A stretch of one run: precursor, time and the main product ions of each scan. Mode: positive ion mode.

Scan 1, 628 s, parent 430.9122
90.977   170; 125.018   39; 133.087   61; 140.974   44; 158.963   162
162.018   55; 207.096   39; 218.921   58; 226.952   999; 228.957   51
249.124   53; 261.042   49; 279.051   34; 294.964   60; 295.113   65
328.964   48; 345.122   34; 362.929   51; 365.059   44; 383.026   51
386.947   37; 428.258   39; 428.306   205; 429.021   37; 429.169   43
429.201   46; 429.283   240; 429.309   240

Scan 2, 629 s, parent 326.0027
90.974   999; 145.083   83; 147.014   77; 148.013   148; 158.033   77
158.965   590; 165.127   68; 181.083   65; 183.062   65; 187.226   86
190.020   129; 190.051   58; 190.898   126; 191.009   234; 191.061   98
191.898   61; 195.974   89; 212.996   83; 213.979   61; 221.103   80
230.988   74; 240.881   61; 240.986   105; 252.138   77; 255.984   77
258.037   92; 284.152   86; 324.158   138

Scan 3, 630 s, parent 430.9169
87.980   72; 90.976   479; 123.083   78; 158.967   140; 159.040   60
159.970   78; 162.997   96; 176.976   60; 190.019   62; 214.011   70
219.105   60; 226.913   65; 226.952   999; 237.942   85; 258.023   80
277.989   72; 292.244   57; 303.058   67; 325.150   67; 362.924   88
364.162   60; 390.118   57; 427.242   83; 428.308   93; 429.032   72
429.283   365; 429.316   295; 429.391   60

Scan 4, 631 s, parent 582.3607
107.969   245; 115.078   311; 165.058   245; 170.031   377; 182.961   264
195.976   622; 200.061   245; 235.963   339; 242.275   245; 258.168   321
263.964   443; 283.286   302; 331.952   433; 337.157   396; 338.101   255
346.989   245; 399.942   999; 447.160   283; 467.924   415; 493.978   255
535.931   377; 579.193   264; 579.279   245; 579.325   245; 579.357   433
579.503   358; 580.323   302; 580.383   264

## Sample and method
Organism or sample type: Homo sapiens
Mass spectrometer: impact
Material: feces
Clinical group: healthy
Time: day 24
Method: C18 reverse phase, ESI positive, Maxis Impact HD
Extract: ethanol-water (9:1)
Study: Malawi Legume Study
